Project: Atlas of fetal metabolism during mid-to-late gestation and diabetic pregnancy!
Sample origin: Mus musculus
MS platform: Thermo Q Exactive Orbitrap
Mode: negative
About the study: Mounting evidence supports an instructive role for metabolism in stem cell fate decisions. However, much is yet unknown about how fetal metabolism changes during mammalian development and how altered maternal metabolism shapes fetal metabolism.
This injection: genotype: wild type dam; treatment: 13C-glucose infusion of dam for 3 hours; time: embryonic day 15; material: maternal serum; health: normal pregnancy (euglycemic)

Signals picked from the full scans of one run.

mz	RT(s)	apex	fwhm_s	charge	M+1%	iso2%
137.980	572	3.1e4	22	-	-	-
665.212	572	2.9e4	16	-	-	-
454.991	572	2.6e4	13	-	-	-
552.968	572	2.4e4	16	-	-	-
845.045	572	2.2e4	16	-	-	-
358.885	572	2.1e4	16	-	-	-
439.017	575	1.3e5	13	-	-	-
134.986	575	1.0e5	22	-	-	-
432.975	575	9.0e4	42	-	-	-
310.987	575	5.9e4	16	-	-	-
195.991	575	4.3e4	16	-	-	-
369.004	575	3.4e4	19	-	-	-
184.988	575	3.3e4	51	-	-	-
499.103	578	4.1e5	19	1	18	-
607.129	578	2.5e5	32	1	26	-
431.014	578	2.2e5	25	-	-	-
449.025	578	1.7e5	22	-	-	-
449.150	578	1.2e5	15	-	-	-
151.038	578	2.5e4	74	-	-	-
352.013	581	3.2e5	18	-	-	-
897.237	581	2.7e5	28	1	43	-
368.058	581	2.1e5	12	-	-	-
145.015	581	2.0e5	15	-	-	-
246.991	581	1.5e5	25	-	-	-
187.981	581	1.2e5	22	-	-	-
351.013	584	3.6e5	18	-	-	-
376.972	584	2.0e5	12	-	-	-
344.004	584	1.7e5	22	-	-	-
145.047	584	1.7e5	15	-	-	-
182.955	584	1.6e5	54	-	-	-
333.021	584	1.4e5	18	-	-	-
175.002	584	1.2e5	12	-	-	-
175.502	584	1.2e5	15	-	-	-
199.968	584	1.0e5	25	-	-	-
369.060	584	8.7e4	28	-	-	-
248.017	584	6.9e4	19	-	-	-
116.034	587	5.4e5	15	-	-	-
132.028	587	4.7e5	15	-	-	-
88.038	587	4.6e5	18	-	-	-
157.060	587	3.7e5	15	-	-	-
173.055	587	3.6e5	15	-	-	-
497.042	587	3.4e5	15	-	-	-
215.066	587	2.6e5	19	-	-	-
245.077	587	2.4e5	12	-	-	-
201.050	587	2.1e5	12	-	-	-
73.021	587	1.9e5	15	-	-	-
141.065	587	1.8e5	18	-	-	-
185.055	587	1.7e5	15	-	-	-
223.485	587	1.7e5	22	-	-	-
626.094	587	1.7e5	12	-	-	-
496.042	587	1.3e5	22	-	-	-
185.998	587	1.2e5	22	-	-	-
625.092	587	1.2e5	15	-	-	-
87.030	587	1.2e5	15	-	-	-
495.040	587	1.1e5	19	-	-	-
176.999	587	1.0e5	18	-	-	-
189.087	587	1.0e5	22	-	-	-
173.495	587	9.8e4	25	-	-	-
636.083	587	8.9e4	25	-	-	-
138.018	587	8.4e4	508	-	-	-
184.984	587	8.3e4	35	-	-	-
80.007	587	6.8e4	15	-	-	-
171.138	587	6.4e4	504	-	-	-
201.086	590	4.8e5	15	-	-	-
231.061	590	4.8e5	15	-	-	-
913.210	590	4.6e5	19	1	35	-
158.044	590	4.6e5	15	-	-	-
86.023	590	3.8e5	15	-	-	-
277.067	590	3.6e5	15	-	-	-
100.039	590	3.6e5	15	-	-	-
348.000	590	3.5e5	22	-	-	-
159.112	590	3.0e5	15	-	-	-
145.029	590	2.8e5	18	-	-	-
145.060	590	2.8e5	16	-	-	-
157.096	590	2.6e5	19	-	-	-
203.102	590	2.4e5	22	-	-	-
145.023	590	2.1e5	12	-	-	-
243.506	590	2.1e5	19	-	-	-
129.065	590	1.9e5	15	-	-	-
102.018	590	1.9e5	19	-	-	-
171.076	590	1.7e5	15	-	-	-
233.076	590	1.7e5	15	-	-	-
98.023	590	1.6e5	22	-	-	-
217.082	590	1.4e5	15	-	-	-
789.133	590	1.3e5	15	-	-	-
91.242	590	1.2e5	15	-	-	-
123.540	590	1.1e5	19	-	-	-
162.956	590	9.2e4	326	-	-	-
640.090	590	8.5e4	22	-	-	-
132.047	590	8.5e4	15	-	-	-
144.989	593	5.1e5	19	-	-	-
145.054	593	5.0e5	16	-	-	-
274.140	593	2.2e5	13	-	-	-
205.034	593	2.1e5	13	-	-	-
210.032	593	1.4e5	26	-	-	-
182.987	593	1.2e5	38	-	-	-
112.959	593	8.0e4	66	-	-	-
477.074	596	2.4e5	16	-	-	-
118.997	596	1.7e5	20	-	-	-
501.119	596	1.4e5	16	-	-	-
